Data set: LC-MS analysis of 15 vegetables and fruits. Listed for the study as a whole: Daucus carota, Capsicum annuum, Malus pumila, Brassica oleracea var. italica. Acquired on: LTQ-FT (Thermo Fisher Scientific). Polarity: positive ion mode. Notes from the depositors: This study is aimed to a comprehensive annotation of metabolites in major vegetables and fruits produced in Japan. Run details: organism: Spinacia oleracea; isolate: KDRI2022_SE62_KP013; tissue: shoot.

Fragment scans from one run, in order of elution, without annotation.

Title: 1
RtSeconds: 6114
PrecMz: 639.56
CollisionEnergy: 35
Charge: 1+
mz: [369.20, 371.34, 373.28, 387.14, 389.17, 406.85, 535.30, 545.27, 551.25, 565.34, 567.31, 571.20, 575.43, 577.33, 579.21, 581.35, 589.21, 590.50, 593.18, 595.67, 596.32, 597.29, 604.27, 606.69, 607.37, 611.39, 621.30, 622.32]
intensity: [900, 1828, 410, 517, 3747, 1872, 507, 2081, 383, 616, 520, 948, 552, 447, 2756, 1016, 5356, 454, 609, 878, 3755, 893, 436, 420, 2231, 3606, 9999, 626]

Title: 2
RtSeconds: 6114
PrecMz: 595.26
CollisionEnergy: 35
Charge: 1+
mz: [508.30, 535.41, 536.29, 537.36, 567.43, 568.34, 577.43, 578.41]
intensity: [263, 3029, 9999, 1004, 389, 1466, 251, 587]

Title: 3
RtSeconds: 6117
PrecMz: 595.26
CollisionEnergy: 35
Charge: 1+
mz: [507.27, 535.26, 536.24, 549.29, 567.34, 577.34]
intensity: [265, 9999, 1443, 285, 1152, 348]

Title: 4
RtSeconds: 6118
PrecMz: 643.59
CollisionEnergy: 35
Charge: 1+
mz: [280.92, 308.36, 335.36, 336.39, 337.50, 355.12, 357.05, 365.19, 373.19, 374.53, 428.98, 444.87, 512.27, 541.18, 544.14, 554.63, 560.23, 569.28, 577.30, 577.96, 585.97, 594.70, 598.29, 608.21, 612.26, 612.94, 626.33, 627.23]
intensity: [1571, 2656, 8681, 9926, 2113, 2187, 2519, 1802, 2237, 1669, 1874, 1638, 1626, 1669, 1784, 1861, 1974, 5468, 3645, 1503, 2217, 5551, 4675, 2802, 2705, 2585, 9999, 4279]

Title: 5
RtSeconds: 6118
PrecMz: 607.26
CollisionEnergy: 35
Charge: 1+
mz: [487.30, 505.27, 506.23, 529.27, 547.29, 548.23, 561.27, 565.22, 566.32, 575.36, 579.26, 588.45, 589.26]
intensity: [201, 1584, 205, 201, 9999, 1452, 358, 8271, 1402, 280, 688, 220, 560]

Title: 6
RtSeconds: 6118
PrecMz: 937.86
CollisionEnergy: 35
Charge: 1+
mz: [312.15, 345.50, 347.22, 399.41, 416.64, 417.25, 431.03, 433.29, 435.01, 447.21, 471.86, 497.37, 551.39, 557.73, 585.40, 607.56, 685.59, 753.73, 768.98, 780.18, 833.35, 874.32, 879.67, 893.90, 901.73, 905.09, 908.72, 919.77]
intensity: [395, 496, 767, 859, 1211, 9999, 4416, 565, 3557, 1163, 692, 400, 486, 529, 531, 688, 2724, 948, 1726, 413, 512, 437, 533, 825, 1263, 1485, 612, 2474]

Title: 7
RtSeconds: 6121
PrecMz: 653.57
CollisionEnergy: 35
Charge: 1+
mz: [187.04, 190.96, 201.05, 205.05, 215.08, 219.00, 229.09, 232.98, 299.24, 313.23, 333.22, 341.17, 351.14, 355.32, 369.25, 371.23, 383.24, 389.26, 401.16, 406.90, 565.17, 593.26, 603.51, 604.40, 607.29, 621.31, 634.82, 635.55]
intensity: [807, 956, 1334, 743, 1598, 1377, 996, 768, 1070, 763, 921, 1068, 674, 1421, 1432, 1236, 9999, 2252, 2851, 931, 799, 901, 871, 896, 701, 1474, 2408, 5312]

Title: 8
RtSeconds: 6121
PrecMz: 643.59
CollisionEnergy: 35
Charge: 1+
mz: [245.03, 248.98, 271.18, 308.35, 335.47, 336.40, 337.37, 373.10, 399.36, 431.02, 504.46, 523.25, 529.61, 552.08, 565.59, 568.32, 569.33, 573.81, 577.31, 581.45, 595.31, 600.40, 601.37, 608.50, 612.27, 614.23, 626.37, 627.74]
intensity: [1117, 1160, 1096, 1775, 6069, 5073, 5351, 2012, 1467, 1516, 912, 1931, 1545, 918, 1125, 1237, 2719, 1167, 1211, 2185, 3635, 999, 2780, 2959, 1658, 1213, 9999, 4233]

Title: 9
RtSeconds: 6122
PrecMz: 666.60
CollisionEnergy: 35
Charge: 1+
mz: [241.26, 254.37, 310.43, 311.16, 312.14, 333.86, 345.46, 385.48, 389.77, 399.96, 415.16, 444.91, 486.25, 523.53, 598.41, 601.28, 607.58, 608.54, 612.26, 619.30, 622.27, 632.23, 633.00, 634.27, 636.42, 637.25, 650.38, 651.37]
intensity: [691, 502, 1391, 1217, 727, 474, 519, 487, 688, 471, 561, 445, 449, 781, 831, 1222, 443, 922, 495, 1527, 1374, 837, 557, 643, 1803, 1600, 9999, 1427]

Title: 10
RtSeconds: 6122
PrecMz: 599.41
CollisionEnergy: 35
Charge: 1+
mz: [181.18, 207.11, 221.14, 223.12, 247.05, 250.67, 281.23, 285.21, 287.07, 323.23, 331.20, 341.22, 346.74, 355.23, 371.18, 373.49, 391.23, 413.31, 419.38, 431.36, 453.05, 487.49, 507.20, 525.44, 543.30, 563.54, 567.39, 581.31]
intensity: [654, 527, 1991, 586, 918, 535, 522, 580, 548, 665, 596, 657, 584, 667, 713, 564, 1354, 948, 995, 1104, 537, 577, 2541, 604, 994, 1127, 655, 9999]

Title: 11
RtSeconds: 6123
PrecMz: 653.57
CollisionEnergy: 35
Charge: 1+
mz: [190.90, 201.02, 215.04, 218.97, 229.14, 232.95, 243.13, 247.03, 257.00, 313.27, 319.22, 323.11, 327.21, 331.29, 333.26, 341.19, 353.56, 355.29, 369.34, 371.34, 383.26, 389.27, 401.31, 406.85, 593.25, 621.30, 634.82, 635.55]
intensity: [644, 2812, 1509, 704, 1012, 873, 817, 642, 668, 612, 851, 561, 1327, 590, 1205, 1428, 594, 1637, 1340, 1122, 9999, 2325, 3801, 720, 644, 1350, 2313, 5366]

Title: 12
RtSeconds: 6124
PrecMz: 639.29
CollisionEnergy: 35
mz: [389.28, 474.32, 486.31, 565.30, 566.28, 578.48, 579.31, 580.43, 589.29, 596.22, 606.56, 607.29, 611.39, 620.49, 621.30]
intensity: [247, 233, 458, 2221, 1803, 1522, 9999, 209, 746, 390, 254, 1271, 624, 250, 1197]

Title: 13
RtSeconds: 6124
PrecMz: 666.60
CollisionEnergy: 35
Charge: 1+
mz: [260.80, 295.27, 296.93, 310.31, 337.23, 345.30, 379.05, 396.47, 441.24, 520.16, 550.42, 555.55, 577.47, 580.70, 587.32, 601.31, 604.37, 605.23, 608.46, 615.55, 619.35, 622.64, 625.08, 635.60, 636.42, 637.34, 650.31, 651.39]
intensity: [484, 649, 678, 1891, 695, 875, 510, 627, 725, 671, 788, 499, 682, 486, 1401, 1174, 501, 1313, 1930, 634, 1950, 1539, 586, 519, 955, 3413, 9999, 1324]

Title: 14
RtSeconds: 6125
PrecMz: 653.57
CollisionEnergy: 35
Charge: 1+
mz: [191.03, 200.97, 205.06, 215.06, 219.02, 229.11, 243.06, 313.20, 319.15, 327.19, 333.29, 341.05, 355.22, 369.15, 383.27, 384.32, 389.23, 401.10, 402.41, 418.81, 594.39, 595.40, 605.37, 622.10, 623.36, 635.53, 636.41, 637.46]
intensity: [624, 1638, 897, 1697, 1185, 1018, 1124, 851, 797, 652, 1467, 878, 1797, 1741, 9999, 3283, 1632, 2888, 1067, 652, 870, 1034, 687, 894, 829, 909, 2763, 934]

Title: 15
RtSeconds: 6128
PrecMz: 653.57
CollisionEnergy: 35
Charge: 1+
mz: [187.01, 190.90, 201.04, 204.95, 215.12, 219.09, 229.06, 243.01, 315.26, 327.24, 341.24, 350.82, 355.27, 369.18, 371.21, 383.33, 389.17, 401.30, 406.99, 567.11, 593.31, 594.34, 603.22, 604.54, 620.19, 621.15, 634.82, 635.52]
intensity: [552, 605, 1241, 750, 1870, 1280, 519, 642, 518, 540, 618, 654, 1573, 1052, 1317, 9999, 1452, 2766, 806, 717, 2008, 619, 622, 574, 547, 1188, 1466, 3852]

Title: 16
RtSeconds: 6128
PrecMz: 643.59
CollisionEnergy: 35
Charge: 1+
mz: [264.25, 266.95, 309.42, 335.41, 336.38, 337.34, 372.10, 444.79, 510.85, 551.42, 553.59, 567.21, 572.87, 582.44, 583.28, 583.96, 585.66, 590.40, 593.18, 594.41, 596.86, 599.32, 607.40, 611.29, 614.66, 615.40, 625.48, 626.66]
intensity: [478, 492, 462, 9999, 4328, 654, 452, 429, 456, 721, 558, 732, 540, 519, 522, 563, 840, 497, 498, 753, 542, 579, 1089, 1250, 384, 440, 4089, 768]

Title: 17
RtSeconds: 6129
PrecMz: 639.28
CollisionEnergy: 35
mz: [474.32, 486.27, 565.29, 566.27, 579.29, 580.21, 589.22, 596.24, 606.65, 607.28, 611.41, 621.20]
intensity: [235, 347, 2130, 1494, 9999, 347, 478, 270, 257, 1042, 542, 1348]

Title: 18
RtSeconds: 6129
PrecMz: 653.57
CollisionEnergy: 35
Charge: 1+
mz: [201.04, 205.01, 215.14, 218.96, 229.21, 313.18, 333.16, 341.23, 350.79, 355.25, 369.20, 371.24, 383.24, 384.26, 389.24, 401.14, 402.22, 406.76, 568.21, 594.41, 595.31, 605.30, 612.24, 613.39, 623.29, 635.81, 636.63, 637.42]
intensity: [2937, 1233, 2333, 1485, 1171, 1521, 960, 1163, 1025, 2119, 1831, 1179, 9999, 5678, 2627, 3781, 1208, 1019, 912, 2154, 1083, 1732, 2430, 1125, 1996, 1870, 3789, 1681]

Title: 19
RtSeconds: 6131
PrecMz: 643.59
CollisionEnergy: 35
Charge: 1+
mz: [264.70, 272.26, 281.11, 308.51, 335.37, 336.42, 337.37, 340.99, 351.31, 371.66, 425.24, 447.36, 459.26, 520.43, 533.47, 548.23, 555.54, 558.27, 569.18, 583.42, 585.33, 593.88, 594.76, 599.47, 607.41, 609.41, 611.28, 625.36]
intensity: [551, 497, 550, 641, 9999, 3166, 842, 402, 399, 795, 435, 515, 428, 460, 489, 550, 533, 384, 615, 792, 1211, 405, 529, 462, 570, 395, 1444, 5839]

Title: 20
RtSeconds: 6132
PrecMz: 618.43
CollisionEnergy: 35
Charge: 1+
mz: [221.10, 225.02, 233.10, 237.25, 247.23, 250.06, 263.23, 300.13, 309.19, 310.25, 311.21, 325.25, 336.35, 337.25, 352.33, 389.34, 391.37, 472.37, 525.44, 526.21, 538.36, 539.41, 559.40, 582.39, 586.37, 599.58, 600.55, 603.37]
intensity: [2149, 742, 659, 895, 597, 625, 687, 784, 602, 1214, 876, 1443, 926, 742, 9511, 634, 908, 2529, 1770, 2922, 9999, 693, 1201, 1675, 623, 3242, 7612, 1637]

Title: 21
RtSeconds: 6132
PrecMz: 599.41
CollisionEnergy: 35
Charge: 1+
mz: [221.13, 222.14, 237.08, 247.27, 290.30, 299.26, 327.27, 342.53, 352.16, 361.13, 377.56, 391.47, 392.40, 394.56, 445.44, 480.33, 502.64, 508.30, 520.11, 524.16, 526.27, 533.59, 540.40, 564.36, 568.34, 569.11, 582.41, 583.40]
intensity: [1335, 1232, 1505, 851, 950, 1363, 756, 763, 912, 1448, 1117, 735, 1463, 878, 763, 1164, 737, 854, 906, 1002, 1155, 1025, 888, 1883, 848, 1141, 9999, 2030]

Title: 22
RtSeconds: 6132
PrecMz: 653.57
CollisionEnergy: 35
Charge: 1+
mz: [201.00, 204.85, 215.10, 219.00, 257.09, 267.21, 327.24, 333.30, 341.24, 351.15, 355.22, 369.30, 383.27, 384.37, 389.16, 390.14, 401.32, 402.19, 568.41, 594.34, 595.35, 605.43, 612.31, 622.54, 623.23, 635.73, 636.50, 637.36]
intensity: [3320, 1276, 1824, 2185, 1180, 1183, 1238, 1376, 1727, 1262, 1189, 2571, 9999, 4165, 2272, 1317, 3982, 2054, 1254, 4687, 1400, 1308, 3471, 2221, 2435, 3137, 3210, 2505]

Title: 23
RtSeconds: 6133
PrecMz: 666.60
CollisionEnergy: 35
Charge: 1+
mz: [309.10, 311.23, 317.43, 345.16, 389.42, 406.92, 415.37, 417.35, 445.04, 453.25, 477.49, 521.30, 565.39, 572.29, 589.55, 600.49, 607.23, 608.26, 609.43, 618.48, 621.07, 623.27, 625.45, 631.46, 635.39, 639.32, 649.29, 650.37]
intensity: [439, 320, 305, 709, 1394, 573, 290, 380, 290, 290, 319, 570, 371, 306, 378, 347, 1051, 368, 470, 565, 568, 715, 277, 524, 653, 1024, 9999, 1280]

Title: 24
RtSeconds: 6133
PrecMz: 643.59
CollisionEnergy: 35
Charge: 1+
mz: [308.53, 330.40, 333.19, 335.36, 336.37, 337.47, 370.86, 372.04, 389.06, 391.33, 471.22, 522.40, 537.33, 544.45, 566.93, 576.36, 581.41, 583.18, 585.50, 592.15, 597.95, 599.27, 601.40, 607.44, 610.40, 611.34, 625.34, 626.39]
intensity: [865, 978, 970, 9999, 4733, 1423, 1401, 1808, 715, 1145, 861, 787, 812, 878, 1291, 829, 1335, 1317, 1372, 847, 1550, 1235, 742, 1885, 2171, 4892, 9984, 2446]

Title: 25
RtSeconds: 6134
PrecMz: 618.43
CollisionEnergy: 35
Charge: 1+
mz: [207.07, 220.97, 224.82, 233.07, 299.24, 309.23, 310.13, 311.19, 325.19, 327.14, 335.66, 336.81, 352.21, 365.19, 389.22, 391.28, 392.23, 472.43, 525.38, 526.38, 538.38, 559.37, 569.31, 582.25, 587.50, 599.67, 600.43, 603.55]
intensity: [713, 757, 554, 562, 738, 734, 760, 608, 903, 556, 1036, 722, 8349, 873, 914, 1650, 669, 1769, 1389, 3405, 9999, 787, 626, 1482, 583, 2719, 5502, 738]

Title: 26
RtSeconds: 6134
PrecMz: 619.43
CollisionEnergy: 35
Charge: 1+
mz: [210.01, 220.99, 225.02, 237.01, 325.39, 336.28, 352.24, 353.21, 361.27, 367.78, 429.08, 473.44, 487.17, 516.42, 527.57, 531.19, 533.20, 539.39, 545.25, 559.30, 560.46, 561.28, 570.25, 583.43, 587.13, 600.83, 601.51, 604.10]
intensity: [519, 731, 519, 560, 645, 521, 1830, 2624, 573, 563, 644, 853, 657, 500, 1349, 588, 607, 3542, 622, 1703, 642, 1020, 789, 1000, 523, 1302, 9999, 890]

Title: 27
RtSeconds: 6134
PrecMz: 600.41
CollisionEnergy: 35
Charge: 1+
mz: [195.16, 208.06, 210.23, 221.06, 237.21, 255.28, 261.22, 273.27, 287.35, 299.09, 312.98, 352.13, 361.40, 364.69, 373.36, 377.52, 379.34, 390.32, 432.30, 508.48, 520.32, 540.65, 541.85, 551.29, 564.39, 581.72, 582.36, 583.23]
intensity: [1112, 1095, 1059, 2472, 1121, 1332, 819, 845, 1019, 1139, 997, 1145, 900, 1146, 799, 1011, 848, 785, 992, 1369, 1841, 786, 1052, 1335, 1318, 2195, 9999, 1472]

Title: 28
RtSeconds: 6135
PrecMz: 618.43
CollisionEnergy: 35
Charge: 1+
mz: [207.23, 221.11, 223.34, 225.06, 235.16, 248.19, 263.16, 299.38, 310.35, 325.24, 335.45, 336.58, 337.35, 352.32, 365.15, 378.38, 389.25, 391.55, 432.53, 472.25, 525.35, 526.36, 538.36, 559.28, 582.56, 600.30, 601.36, 603.28]
intensity: [567, 1954, 603, 530, 628, 574, 603, 1123, 652, 668, 674, 642, 575, 9848, 831, 1008, 703, 843, 922, 2558, 1568, 5659, 9999, 1008, 624, 8490, 745, 824]

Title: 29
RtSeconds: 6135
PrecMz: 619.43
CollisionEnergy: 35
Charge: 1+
mz: [220.94, 247.08, 289.40, 309.31, 311.21, 323.21, 337.01, 352.29, 353.32, 361.32, 365.32, 373.01, 471.15, 518.28, 527.43, 532.48, 538.83, 539.53, 542.29, 559.21, 560.18, 561.39, 583.52, 586.65, 587.48, 591.42, 601.31, 602.13]
intensity: [574, 793, 703, 485, 614, 607, 820, 1180, 2683, 841, 548, 572, 539, 523, 831, 519, 2090, 4082, 534, 1387, 936, 492, 715, 850, 997, 538, 9999, 1195]

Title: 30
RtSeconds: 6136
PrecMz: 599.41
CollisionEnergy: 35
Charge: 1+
mz: [207.05, 209.14, 221.07, 222.16, 237.14, 249.14, 255.14, 276.17, 281.26, 297.23, 307.17, 313.30, 352.45, 360.27, 391.28, 415.39, 492.48, 502.55, 506.44, 508.35, 520.33, 533.37, 542.38, 549.45, 551.11, 564.28, 569.23, 582.23]
intensity: [922, 929, 3134, 936, 1371, 956, 1417, 1039, 937, 1153, 961, 1457, 1057, 1048, 1478, 964, 1252, 971, 951, 1841, 1223, 1199, 1411, 1296, 965, 2254, 992, 9999]

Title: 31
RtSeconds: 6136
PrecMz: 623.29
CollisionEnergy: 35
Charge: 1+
mz: [563.30, 564.32, 579.29, 591.20, 593.34, 594.43, 595.34, 605.34]
intensity: [9999, 704, 472, 583, 596, 201, 248, 310]

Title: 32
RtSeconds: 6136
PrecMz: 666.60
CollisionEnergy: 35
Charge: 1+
mz: [190.85, 282.27, 336.38, 345.16, 389.30, 390.25, 407.10, 417.49, 525.55, 536.17, 554.59, 559.84, 580.34, 594.25, 601.35, 608.27, 618.85, 619.76, 622.69, 632.32, 633.14, 635.88, 636.69, 637.40, 644.14, 649.58, 650.46, 651.30]
intensity: [668, 988, 1080, 620, 1097, 1030, 790, 855, 619, 630, 1359, 831, 696, 819, 1732, 1155, 1317, 869, 1220, 1642, 660, 1101, 2187, 1326, 666, 1661, 9999, 1694]

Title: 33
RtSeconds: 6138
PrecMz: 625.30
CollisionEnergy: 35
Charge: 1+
mz: [551.35, 552.30, 553.41, 564.40, 565.32, 566.33, 593.30]
intensity: [3791, 4477, 517, 759, 9999, 1412, 1188]

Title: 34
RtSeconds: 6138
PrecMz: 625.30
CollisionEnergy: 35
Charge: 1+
mz: [551.32, 552.33, 553.35, 565.34, 566.28, 567.28, 593.26, 594.30]
intensity: [3684, 6489, 2549, 9999, 6752, 393, 1173, 715]

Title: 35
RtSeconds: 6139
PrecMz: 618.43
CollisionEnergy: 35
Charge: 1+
mz: [178.99, 225.04, 263.37, 319.16, 326.33, 337.29, 352.29, 353.33, 391.37, 392.31, 407.41, 473.27, 500.45, 512.18, 517.43, 527.61, 531.34, 538.41, 539.37, 545.27, 559.13, 560.06, 561.33, 570.24, 587.88, 591.12, 592.32, 601.37]
intensity: [688, 682, 873, 967, 787, 793, 3542, 3928, 1946, 877, 756, 1482, 750, 673, 710, 861, 676, 1279, 4897, 1177, 2666, 1531, 1063, 711, 947, 762, 802, 9999]

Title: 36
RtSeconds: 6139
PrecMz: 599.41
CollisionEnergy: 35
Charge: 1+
mz: [190.97, 207.07, 209.15, 221.01, 225.07, 287.24, 299.14, 353.33, 363.36, 364.31, 365.58, 373.46, 375.25, 377.11, 387.32, 391.16, 419.24, 431.25, 441.27, 499.27, 507.41, 523.47, 539.49, 543.12, 563.28, 567.23, 580.81, 581.54]
intensity: [660, 875, 950, 3252, 676, 589, 1479, 1173, 652, 647, 652, 737, 1100, 1243, 1135, 2010, 1322, 1836, 907, 712, 1339, 840, 828, 987, 1732, 868, 2103, 9999]

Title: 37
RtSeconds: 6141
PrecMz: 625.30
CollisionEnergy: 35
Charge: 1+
mz: [551.35, 552.30, 553.29, 565.32, 566.31, 593.32]
intensity: [3632, 4082, 558, 9999, 1443, 1230]

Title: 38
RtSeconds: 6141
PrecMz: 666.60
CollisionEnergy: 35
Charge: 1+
mz: [253.22, 273.42, 309.47, 311.29, 353.54, 400.35, 436.31, 537.37, 549.29, 591.42, 592.60, 599.56, 603.31, 604.51, 606.44, 607.82, 609.36, 610.21, 617.31, 620.62, 623.51, 625.57, 630.91, 634.55, 635.37, 648.25, 649.13, 650.07]
intensity: [853, 1322, 1344, 2583, 849, 1442, 1044, 1648, 1461, 2090, 1600, 5219, 3147, 2187, 4111, 2036, 1258, 2337, 9999, 3000, 1623, 834, 1231, 2115, 4787, 7514, 9511, 1224]

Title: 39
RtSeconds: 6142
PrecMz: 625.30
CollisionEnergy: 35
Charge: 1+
mz: [480.40, 551.29, 552.31, 553.32, 565.34, 566.32, 567.35, 593.25, 594.32]
intensity: [203, 4106, 7314, 4052, 9999, 9750, 525, 1037, 1035]

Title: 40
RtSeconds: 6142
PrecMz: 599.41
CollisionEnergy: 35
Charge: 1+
mz: [182.93, 197.12, 209.12, 221.04, 223.17, 271.22, 275.30, 277.17, 287.25, 297.24, 299.23, 313.22, 365.26, 387.51, 389.22, 391.11, 413.26, 419.19, 431.24, 443.00, 507.36, 523.21, 539.28, 543.35, 550.12, 563.43, 567.51, 581.37]
intensity: [574, 655, 642, 3259, 595, 812, 684, 723, 975, 573, 1765, 916, 917, 839, 795, 1476, 578, 1970, 1531, 592, 2527, 839, 715, 782, 578, 1611, 762, 9999]

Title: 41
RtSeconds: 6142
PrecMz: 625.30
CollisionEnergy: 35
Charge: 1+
mz: [480.23, 481.23, 551.34, 552.33, 553.32, 554.32, 555.22, 565.49, 566.34, 567.32, 568.32, 594.31, 595.28, 597.36, 598.25]
intensity: [207, 213, 655, 3889, 7153, 4094, 257, 1333, 8437, 9999, 614, 1234, 1193, 223, 238]

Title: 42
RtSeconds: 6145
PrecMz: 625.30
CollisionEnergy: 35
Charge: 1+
mz: [551.31, 552.29, 553.29, 565.28, 566.28, 593.27, 594.35]
intensity: [3591, 4504, 658, 9999, 1654, 1141, 202]

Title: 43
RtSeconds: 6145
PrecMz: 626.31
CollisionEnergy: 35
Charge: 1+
mz: [480.38, 551.31, 552.34, 553.32, 554.32, 565.34, 566.29, 567.30, 593.31, 594.34]
intensity: [253, 3872, 7319, 4433, 285, 9560, 9999, 574, 1147, 1157]

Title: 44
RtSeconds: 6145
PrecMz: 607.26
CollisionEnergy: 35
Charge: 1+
mz: [487.23, 519.28, 520.35, 529.24, 547.29, 548.29, 561.26, 575.28, 579.30, 580.41, 589.23]
intensity: [472, 1584, 309, 299, 9999, 1921, 377, 455, 9940, 2026, 656]

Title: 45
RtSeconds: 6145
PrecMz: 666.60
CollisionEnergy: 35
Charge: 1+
mz: [278.81, 305.88, 353.08, 365.39, 376.42, 398.63, 412.27, 412.96, 444.13, 505.33, 515.24, 554.38, 580.19, 592.20, 599.26, 603.33, 605.36, 606.37, 607.14, 610.29, 616.23, 617.51, 620.26, 624.25, 634.21, 635.28, 648.19, 649.27]
intensity: [1160, 1054, 1887, 989, 945, 1110, 1076, 1546, 1011, 1056, 1769, 1125, 977, 1549, 1639, 1857, 1108, 3571, 1855, 2312, 969, 8681, 1038, 1866, 1705, 1993, 9999, 8588]

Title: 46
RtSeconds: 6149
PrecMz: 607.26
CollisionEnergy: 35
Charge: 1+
mz: [489.25, 519.27, 520.32, 521.32, 531.37, 547.31, 548.57, 549.32, 550.33, 563.38, 577.37, 579.37, 580.52, 581.29, 582.22, 591.33]
intensity: [344, 296, 512, 1520, 341, 696, 3647, 8964, 351, 399, 317, 383, 2390, 9999, 414, 723]

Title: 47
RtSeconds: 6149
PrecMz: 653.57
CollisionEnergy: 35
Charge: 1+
mz: [186.95, 190.90, 201.07, 204.96, 215.08, 229.15, 265.16, 270.90, 327.35, 333.06, 341.15, 345.13, 351.09, 355.24, 369.34, 371.22, 373.16, 383.23, 389.12, 401.13, 406.87, 523.22, 593.30, 599.06, 607.19, 621.21, 634.87, 635.57]
intensity: [1041, 655, 2073, 1007, 1673, 838, 706, 819, 727, 1008, 1705, 737, 530, 1656, 1932, 1362, 1299, 9999, 1629, 2275, 1371, 501, 3159, 517, 526, 2005, 2281, 4204]

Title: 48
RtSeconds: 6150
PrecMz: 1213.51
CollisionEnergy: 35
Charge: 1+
mz: [581.32, 607.17, 644.74, 729.50, 744.73, 800.99, 821.49, 832.42, 838.38, 843.43, 900.79, 906.28, 916.99, 1012.76, 1025.61, 1036.50, 1109.31, 1124.97, 1135.92, 1152.96, 1154.45, 1155.78, 1156.61, 1158.80, 1166.85, 1180.45, 1181.68, 1194.34]
intensity: [2016, 4519, 2541, 1888, 1846, 1534, 1234, 1888, 3293, 4633, 3464, 1886, 5107, 9999, 1754, 2319, 8695, 964, 2927, 3708, 2932, 5976, 1789, 8295, 2308, 2929, 2303, 5253]

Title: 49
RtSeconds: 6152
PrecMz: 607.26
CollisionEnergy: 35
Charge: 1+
mz: [487.31, 519.28, 520.31, 529.24, 547.27, 548.24, 561.28, 575.24, 579.30, 580.36, 589.28]
intensity: [371, 1721, 265, 328, 9999, 1888, 473, 385, 9779, 2481, 589]

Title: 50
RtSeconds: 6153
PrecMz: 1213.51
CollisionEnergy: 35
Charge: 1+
mz: [444.30, 522.55, 633.63, 653.62, 685.11, 730.49, 740.10, 751.97, 883.43, 890.36, 937.46, 939.73, 968.28, 979.49, 1047.46, 1054.14, 1089.97, 1092.69, 1128.49, 1140.33, 1153.17, 1159.12, 1176.54, 1182.01, 1185.43, 1195.70]
intensity: [5131, 1822, 5239, 3794, 1720, 2585, 1940, 3364, 2932, 3259, 3149, 5576, 1366, 3615, 1817, 3386, 1034, 3508, 2732, 816, 3379, 4565, 9999, 2492, 9506, 2937]

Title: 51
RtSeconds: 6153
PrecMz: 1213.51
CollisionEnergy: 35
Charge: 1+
mz: [382.93, 415.20, 419.23, 507.17, 538.15, 546.17, 598.32, 605.48, 609.65, 619.64, 635.33, 649.52, 719.38, 785.73, 859.64, 905.62, 931.69, 953.43, 954.19, 957.71, 958.96, 995.89, 1043.89, 1083.32, 1125.36, 1169.71, 1181.47, 1195.69]
intensity: [3156, 2275, 9999, 2451, 3359, 1571, 2339, 2990, 1706, 1617, 3518, 4497, 5444, 1655, 1843, 2257, 2395, 6225, 6113, 4609, 1565, 1431, 3232, 3911, 3545, 4475, 9604, 1457]
